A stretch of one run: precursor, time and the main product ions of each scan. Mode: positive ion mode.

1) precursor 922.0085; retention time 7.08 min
mz,intensity
97.0301,39
216.0992,37
262.8838,51
332.2620,41
397.1636,43
444.6505,38
516.7930,38
525.3113,43
922.0104,999

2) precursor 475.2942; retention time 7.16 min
mz,intensity
147.1167,48
250.9954,32
251.0466,999
252.0486,128
307.1063,879
308.1141,98
363.1716,614
364.1756,105
419.2281,39

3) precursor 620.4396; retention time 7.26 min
mz,intensity
245.9352,37
269.9374,43
287.9452,41
289.9446,64
290.9251,40
291.9384,39
329.9590,41
331.9517,109
333.9489,49
351.9604,84
352.9410,44
353.9527,51
371.9665,37
373.9677,43
393.9698,245
395.9659,54
413.9773,122
415.9697,151
416.9555,37
455.9868,225
457.9839,54
475.9938,215
477.9878,443
478.9773,39
540.0045,999
541.0087,103
558.0176,393
559.0219,52

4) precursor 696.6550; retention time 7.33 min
mz,intensity
241.0809,50
279.2251,50
287.8278,43
311.2923,999
312.2363,58
312.2973,166
337.8247,45
339.2499,43
352.1089,54
371.1560,51
372.9350,55
694.3160,48

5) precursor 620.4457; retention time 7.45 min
mz,intensity
248.9826,38
287.9442,50
289.9426,54
290.9274,43
291.9416,54
311.9473,31
329.9565,36
331.9528,135
333.9477,41
351.9599,60
353.9520,37
373.9654,48
393.9705,190
395.9692,38
411.9829,33
413.9800,160
415.9714,148
455.9854,191
457.9827,73
475.9920,205
477.9903,418
478.9862,48
540.0056,999
541.0070,117
558.0143,324

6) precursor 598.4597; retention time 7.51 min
mz,intensity
119.0865,141
122.1034,44
162.1115,50
256.2581,61
262.2540,999
263.2529,314
264.2582,73
268.8194,42
280.2714,56
284.2750,40
297.2535,51
299.2673,48
325.1762,46
334.3197,57
500.4867,46
501.4845,52
546.9836,55
596.6545,48

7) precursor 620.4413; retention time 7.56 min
mz,intensity
125.9913,35
204.9753,32
269.9320,37
289.9429,92
290.9283,41
291.9376,41
292.9222,32
329.9596,36
331.9526,84
333.9474,39
351.9559,66
353.9562,38
373.9625,59
391.9757,33
393.9701,184
395.9641,57
411.9800,34
413.9796,138
415.9691,188
455.9893,186
457.9813,72
475.9936,227
477.9891,402
478.9873,43
540.0062,999
541.0101,110
558.0175,399
559.0212,45

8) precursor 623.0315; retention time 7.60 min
mz,intensity
125.9907,57
245.9359,41
269.9383,53
274.9333,43
287.9480,43
289.9416,96
290.9268,45
291.9370,44
311.9479,61
331.9540,126
333.9498,42
351.9603,112
353.9556,73
393.9688,270
395.9638,51
413.9760,179
415.9722,151
455.9868,250
457.9811,73
475.9917,263
477.9874,451
478.9947,46
540.0059,999
541.0084,116
558.0153,344
559.0173,44
602.0269,41
623.0322,887

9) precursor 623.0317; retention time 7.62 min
mz,intensity
125.9919,46
269.9351,48
287.9467,62
289.9406,87
290.9270,55
291.9394,45
329.9589,45
331.9532,104
333.9505,49
349.9635,38
351.9580,107
352.9447,36
353.9536,46
373.9645,52
393.9695,240
394.9749,35
413.9752,157
415.9711,163
455.9856,223
457.9823,62
475.9913,269
477.9880,377
540.0056,999
541.0054,123
558.0165,313
559.0200,43
602.0316,34
623.0312,731

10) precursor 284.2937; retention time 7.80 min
mz,intensity
97.0921,88
98.9591,47
102.0917,98
130.1256,55
137.1323,116
149.1014,62
153.1243,47
170.9747,51
186.1829,80
201.1162,87
206.8803,56
211.1353,47
224.8825,51
258.8862,74
284.2957,999

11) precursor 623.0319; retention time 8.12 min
mz,intensity
125.9904,45
269.9351,39
274.9298,43
287.9460,38
289.9433,88
290.9304,46
291.9409,48
311.9496,44
329.9556,41
331.9531,115
333.9474,41
351.9604,124
353.9544,59
373.9658,38
391.9779,45
393.9696,232
413.9744,174
415.9706,155
455.9865,209
457.9857,75
475.9938,277
477.9905,379
478.9857,40
540.0061,999
541.0068,127
558.0159,304
559.0170,41
623.0314,804

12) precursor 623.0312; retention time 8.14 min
mz,intensity
125.9909,36
204.9743,38
269.9410,44
287.9470,45
289.9446,105
290.9275,51
291.9370,41
309.9511,42
311.9467,59
331.9517,176
333.9461,59
351.9598,107
353.9556,38
373.9634,66
393.9708,253
395.9664,40
413.9771,165
415.9713,168
455.9877,213
457.9828,68
475.9937,279
477.9879,446
478.9868,55
540.0062,999
541.0093,138
558.0178,391
559.0228,38
623.0334,802

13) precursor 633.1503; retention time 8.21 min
mz,intensity
149.0487,290
172.1694,297
182.8939,214
185.1355,214
185.8806,210
223.0617,290
224.0602,412
225.0472,999
226.0376,221
226.0579,210
227.0357,500
253.1599,263
266.9820,236
277.2798,214
285.0144,450
298.0876,214
299.0621,934
301.0679,313
304.0312,320
355.0723,240
356.0710,591
357.0715,774
358.0735,358
359.0547,301
361.0172,397
362.0252,252
431.0864,233
471.0676,210

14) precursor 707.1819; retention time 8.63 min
mz,intensity
101.0717,50
137.0996,66
190.8983,54
195.0953,66
225.0620,51
233.1271,55
284.7176,53
288.0032,55
297.0828,51
297.1450,70
300.0686,57
301.0532,99
303.0136,56
325.8157,51
342.0289,51
355.0642,129
357.0741,126
359.0188,87
360.0296,132
361.0238,72
392.7300,47
430.0781,56
707.1774,999

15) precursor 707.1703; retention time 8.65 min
mz,intensity
119.0303,23
184.8911,26
223.0625,92
225.0390,38
225.0624,66
226.0561,23
241.1019,23
286.0139,44
287.0256,26
297.1091,22
298.0848,25
299.0416,39
300.0602,52
301.0474,47
302.0432,23
303.0230,29
344.7778,27
347.2129,23
355.0633,87
356.0710,34
357.0741,57
358.0704,32
359.0284,70
361.0291,27
362.0216,67
373.0828,57
431.0888,32
707.1702,999

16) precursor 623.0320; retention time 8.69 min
mz,intensity
125.9925,50
287.9463,48
289.9409,81
290.9254,58
291.9356,40
311.9435,39
329.9592,57
331.9520,164
349.9626,54
351.9587,102
352.9455,41
353.9564,61
373.9606,51
391.9724,52
393.9709,262
395.9679,45
413.9763,179
415.9714,166
416.9557,39
455.9865,221
457.9823,88
475.9931,252
477.9889,459
540.0055,999
541.0118,105
558.0151,275
559.0186,41
623.0316,962

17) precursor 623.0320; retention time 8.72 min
mz,intensity
125.9919,56
245.9363,35
269.9365,42
287.9473,42
289.9441,76
290.9264,44
291.9356,43
292.9230,41
311.9467,36
329.9560,44
331.9552,140
333.9496,42
349.9634,42
351.9611,111
353.9551,56
373.9614,44
393.9704,256
395.9644,43
413.9749,108
415.9712,145
455.9882,184
457.9816,51
475.9923,236
477.9877,399
540.0069,999
541.0067,140
558.0150,308
623.0323,822

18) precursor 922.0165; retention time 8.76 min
mz,intensity
126.1293,316
156.9514,352
166.1243,306
223.0989,285
231.0706,387
232.0621,352
276.8452,306
284.8107,999
298.8421,377
389.1628,301
405.3008,352
423.3124,290
445.1859,367
789.9843,520

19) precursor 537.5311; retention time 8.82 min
mz,intensity
123.0414,54
163.0694,40
227.0835,52
253.0427,117
271.1413,38
281.2957,155
282.2799,999
283.2846,161
284.2871,41
299.3037,136
300.0671,39
309.1039,134
326.8112,44
477.2909,43

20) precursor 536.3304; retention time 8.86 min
mz,intensity
147.1161,43
253.0414,792
254.0467,125
282.2788,197
283.2785,37
309.1037,999
310.1037,157
327.1155,85
365.1652,692
366.1725,181
381.7979,34
383.1815,62
421.2328,153
477.2935,35
499.2738,42

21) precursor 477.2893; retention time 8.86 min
mz,intensity
147.1169,110
253.0421,999
254.0455,193
271.0494,81
309.1043,452
310.1072,72
365.1650,184
366.1699,40

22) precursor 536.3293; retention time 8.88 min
mz,intensity
147.1155,63
253.0412,999
254.0465,91
271.0497,51
282.2774,208
299.3027,55
309.1046,903
310.1076,141
327.1161,58
365.1656,828
366.1665,195
421.2232,51
499.2783,68

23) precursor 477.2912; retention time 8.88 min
mz,intensity
147.1169,82
177.0119,47
253.0428,999
254.0480,117
271.0611,56
307.1194,31
309.1046,393
310.1133,42
327.1032,30
365.1683,107

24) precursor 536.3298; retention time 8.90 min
mz,intensity
97.0887,52
147.1176,147
188.0803,44
209.0767,47
253.0421,880
258.0717,42
277.1423,55
281.2940,70
282.1667,48
282.2766,829
283.2892,122
299.2845,72
300.3130,104
307.1257,42
309.1045,999
310.1069,309
327.1172,64
335.8070,46
336.7921,45
350.1434,43
365.1656,830
366.1698,250
367.1729,70
383.1820,159
397.1403,53
415.8094,48
422.2281,62
499.2776,105

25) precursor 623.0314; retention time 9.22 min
mz,intensity
269.9367,53
287.9462,60
289.9430,74
290.9266,49
309.9521,43
311.9426,44
329.9555,41
331.9538,129
333.9501,41
351.9599,76
352.9500,42
353.9595,46
371.9659,42
373.9642,41
393.9701,256
395.9643,47
411.9812,51
413.9768,144
415.9684,178
455.9866,193
457.9803,59
475.9941,271
477.9885,363
478.9909,44
540.0053,999
541.0078,120
558.0150,346
623.0331,764

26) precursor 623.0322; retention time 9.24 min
mz,intensity
204.9748,38
245.9360,42
269.9349,64
274.9290,38
287.9463,64
289.9439,108
290.9286,57
291.9395,53
329.9559,56
331.9534,92
333.9485,67
351.9588,103
352.9421,59
353.9524,54
373.9640,49
393.9705,247
395.9683,38
413.9772,171
415.9713,163
455.9885,195
457.9804,69
475.9935,245
477.9883,398
478.9875,70
540.0065,999
541.0071,134
558.0186,334
623.0327,830

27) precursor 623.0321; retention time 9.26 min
mz,intensity
204.9748,37
247.9350,42
269.9393,58
287.9479,68
289.9466,64
290.9293,57
329.9593,45
331.9524,123
333.9496,40
351.9603,106
352.9421,41
353.9533,38
373.9654,47
391.9748,46
393.9692,208
395.9652,40
413.9764,151
415.9728,149
455.9872,251
457.9816,73
475.9919,201
477.9894,368
478.9893,47
540.0060,999
541.0117,97
558.0158,329
559.0225,37
623.0316,782

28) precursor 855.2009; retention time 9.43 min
mz,intensity
167.0627,59
207.0923,70
211.0615,48
223.1332,46
225.0533,146
239.0961,55
299.0605,112
300.0638,100
301.0529,57
355.0680,110
356.0697,135
357.0599,188
358.0675,135
359.0292,240
359.0706,65
360.0275,84
361.0287,154
362.0166,42
371.0973,42
372.1026,74
374.0995,50
375.0686,61
375.1015,44
430.0500,55
430.0901,99
431.0850,54
456.0521,49
855.2089,999

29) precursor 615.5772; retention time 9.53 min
mz,intensity
107.9686,50
118.0889,54
135.0109,49
141.0744,46
150.0547,46
210.8930,50
232.0955,42
267.1129,57
281.0865,45
283.0765,47
301.0157,47
304.9711,55
319.1796,51
335.1370,48
444.3025,48
475.1859,49
559.5242,42
613.5174,87
615.5770,999

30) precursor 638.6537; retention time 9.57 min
mz,intensity
190.9006,44
214.0111,60
270.2434,42
291.1453,44
303.2106,58
305.0698,48
309.3259,121
310.3073,999
311.3217,76
327.3329,349
328.3369,107
338.1293,47
349.2028,47
355.1333,42
421.1750,53
444.0614,45
521.3510,47
548.3451,45

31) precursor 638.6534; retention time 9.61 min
mz,intensity
109.0625,48
125.0698,42
135.0030,38
135.9686,31
176.0613,37
185.0753,37
186.0268,37
189.1187,34
190.8919,42
191.0098,34
203.9608,37
207.0792,31
226.9566,37
237.1068,54
256.0214,33
275.0089,44
295.0710,37
303.1150,31
309.3213,218
310.2367,33
310.3126,999
311.3188,176
327.2789,35
327.3359,467
328.3444,95
352.0318,33
574.4976,41
635.1198,31

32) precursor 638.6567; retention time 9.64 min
mz,intensity
125.1248,49
154.0331,47
155.0855,49
176.0364,46
193.0783,48
203.0254,63
279.1456,83
283.1445,49
299.2941,52
308.8453,57
309.3226,331
310.3087,999
311.3073,237
312.3081,67
327.2866,82
327.3372,467
328.3383,82
337.3609,49
397.0636,51
434.4090,53
593.5920,141

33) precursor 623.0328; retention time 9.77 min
mz,intensity
245.9307,53
247.9349,52
269.9341,52
287.9501,60
289.9415,76
290.9269,59
291.9349,62
311.9468,59
331.9524,161
333.9455,49
351.9602,116
352.9444,67
353.9467,79
391.9662,67
393.9676,325
395.9622,51
413.9724,227
415.9734,195
455.9876,336
457.9848,59
475.9953,247
477.9891,334
478.9764,100
540.0059,999
541.0096,172
558.0156,337
559.0151,76
623.0349,784

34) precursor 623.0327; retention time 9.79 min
mz,intensity
125.9908,58
245.9391,56
269.9436,71
287.9443,63
289.9427,125
290.9261,52
291.9380,65
331.9536,146
333.9457,69
349.9669,50
351.9575,137
353.9545,87
354.9369,52
373.9674,51
393.9694,227
411.9828,55
413.9747,127
415.9705,181
455.9851,250
457.9840,140
475.9933,302
477.9902,496
478.9913,59
540.0052,999
541.0088,137
558.0165,435
559.0217,72
623.0315,951

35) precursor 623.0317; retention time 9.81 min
mz,intensity
245.9319,45
247.9350,83
248.9783,60
287.9469,78
289.9425,105
290.9225,48
291.9374,89
311.9461,85
331.9533,149
349.9620,54
351.9585,115
371.9666,46
373.9663,113
391.9737,52
393.9686,292
395.9572,46
413.9774,165
415.9737,194
455.9862,249
457.9820,96
475.9945,287
477.9886,372
478.9986,57
540.0068,999
540.9902,81
558.0159,299
559.0157,45
623.0326,880

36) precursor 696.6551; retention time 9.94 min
mz,intensity
138.9141,50
175.0326,49
190.9024,126
210.1130,98
211.0535,49
233.2229,61
250.1751,48
251.2362,50
276.8045,53
287.2168,59
311.2445,70
311.2926,999
312.3006,290
313.2998,161
323.2686,53
328.1895,49
329.1521,53
333.0412,65
351.1940,49
362.3203,48
539.3870,48
541.1210,54
559.5182,69
569.0145,51
639.2419,53
656.0314,60
693.4481,106
696.6608,75

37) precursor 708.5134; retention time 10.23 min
mz,intensity
101.0697,56
121.0945,69
134.9989,59
216.9196,54
255.0725,52
257.1421,59
259.3166,58
263.0146,63
267.1151,97
304.9660,60
314.9781,53
347.0145,65
397.1283,58
439.1936,161
440.2064,87
495.2617,943
496.2748,323
497.2707,78
551.2488,82
551.3258,999
552.3331,162
553.3397,82
607.3906,548
608.3923,404
609.3911,114
642.4149,89
663.4453,368
664.4623,66

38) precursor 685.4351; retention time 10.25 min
mz,intensity
685.4373,999

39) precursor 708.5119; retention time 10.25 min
mz,intensity
439.2045,186
440.2124,45
495.2711,999
496.2709,238
497.2773,43
551.3318,922
552.3347,330
553.3282,52
607.3188,35
607.3946,725
608.3956,245
609.4094,81
663.4583,367
664.4595,175

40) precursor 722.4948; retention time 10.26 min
mz,intensity
439.2024,57
495.2652,246
496.2693,54
551.3283,253
552.3326,101
607.3918,166
608.3965,62
663.4593,72
664.4492,33
685.3601,71
685.4381,999
686.4443,81

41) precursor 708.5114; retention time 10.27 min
mz,intensity
383.1464,32
439.2047,228
440.2068,42
495.2651,949
496.2654,312
497.2629,50
551.3275,999
552.3276,329
553.3296,65
607.3870,632
608.3901,280
609.3980,90
663.4503,352
664.4565,178
665.4681,48

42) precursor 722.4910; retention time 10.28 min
mz,intensity
439.2028,35
495.2668,184
496.2643,72
551.3294,256
552.3367,32
607.3927,124
608.3732,39
608.3974,53
663.4529,86
685.4375,999
686.4346,39

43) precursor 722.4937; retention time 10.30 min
mz,intensity
123.0429,57
124.9356,43
148.9392,51
163.0364,51
176.0645,46
176.9844,48
179.0624,42
181.0858,47
198.8761,44
215.9785,44
217.0409,44
301.1843,47
311.2945,57
325.8261,48
395.9918,44
410.3205,60
437.1941,87
495.2635,80
496.2735,65
497.2564,46
551.3187,128
552.3141,132
552.3472,130
607.3981,116
608.3975,85
663.4474,85
664.4503,49
685.4293,999

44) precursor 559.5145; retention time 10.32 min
mz,intensity
146.0283,55
170.0290,58
173.0212,54
175.0336,73
182.8822,42
189.1149,43
237.1119,72
252.9667,41
359.1999,47
463.1877,41
559.5160,999

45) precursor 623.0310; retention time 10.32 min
mz,intensity
125.9919,82
204.1056,74
204.9711,100
210.9200,87
267.9396,82
274.9243,73
289.9403,168
292.9232,73
311.9379,70
329.9552,134
331.9552,208
333.9493,82
351.9587,108
391.9763,114
393.9697,239
413.9730,258
415.9737,272
434.0123,79
455.9835,286
475.9902,313
477.9877,468
522.4565,79
539.9086,80
540.0046,938
542.0222,75
558.0132,380
602.0162,76
623.0340,999

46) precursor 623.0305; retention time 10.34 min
mz,intensity
125.9922,143
224.9734,84
287.9388,96
289.9334,101
290.9296,158
311.9409,80
329.9700,101
349.9579,96
351.9604,207
352.9404,82
354.9402,136
391.9582,116
393.9703,318
413.9784,196
415.9663,121
416.9654,79
434.9621,78
455.9865,406
457.9841,150
458.9848,84
475.9935,296
477.9939,350
522.4597,130
540.0073,999
540.9730,92
541.0048,150
558.0157,299
623.0307,842

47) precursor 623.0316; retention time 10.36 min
mz,intensity
120.9681,76
168.0032,82
208.9659,76
287.9510,79
288.9459,75
289.9429,91
291.9455,95
292.9252,85
309.9543,127
311.9421,95
331.9564,293
349.9746,72
351.9658,121
373.9640,132
393.9690,231
411.9820,81
413.9778,236
414.9637,106
415.9711,241
455.9915,183
457.9834,123
475.9929,221
477.9855,393
540.0052,999
541.0030,169
558.0167,237
559.0109,93
623.0308,635

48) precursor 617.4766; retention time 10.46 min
mz,intensity
107.9615,35
158.9613,60
175.0402,31
189.0465,36
216.9270,39
242.9872,35
254.9822,40
335.2261,48
364.0656,35
371.1539,31
456.0027,42
491.2809,31
540.0071,69
559.5141,999
560.4539,40
560.5184,279
615.5746,114

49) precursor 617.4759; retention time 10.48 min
mz,intensity
151.0808,52
175.0333,66
176.0640,90
179.0558,44
195.0965,42
216.9226,54
242.8607,48
249.1388,45
253.0781,54
284.8710,64
294.0356,44
304.9975,49
311.1545,58
326.1988,44
421.1382,53
558.0223,67
559.5131,999
560.5179,351
561.5197,90
615.5675,323

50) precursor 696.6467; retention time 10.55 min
mz,intensity
106.9652,53
123.1190,63
134.0168,88
137.9142,41
181.0636,45
191.0101,46
193.1210,40
224.9550,50
226.9517,84
233.0756,44
237.0576,66
258.9336,47
267.0479,41
277.0978,42
288.2024,40
311.2475,135
311.2900,999
312.2980,185
314.2124,46
433.7425,41
459.0880,60
471.1234,42
559.3612,45
559.5118,163
612.9637,47
636.5281,51
696.6540,126

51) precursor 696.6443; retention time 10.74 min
mz,intensity
97.1087,43
125.0621,36
139.0399,44
158.9611,34
163.0550,37
184.9785,66
203.0273,39
226.9497,33
273.1081,33
295.0436,42
303.1893,34
309.1723,41
311.2935,999
312.2934,240
313.2949,49
315.1139,36
324.9028,46
360.2275,45
387.1550,37
397.1753,46
406.6592,33
446.8759,34
508.2629,41
559.5253,113
560.5227,38
562.8039,37
656.6373,47
696.6395,83

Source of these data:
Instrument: Q Exactive
Sample: run type: standard; material: standard mix
Title: Coral Organelles
Keywords: Coral, non-targted metabolomics
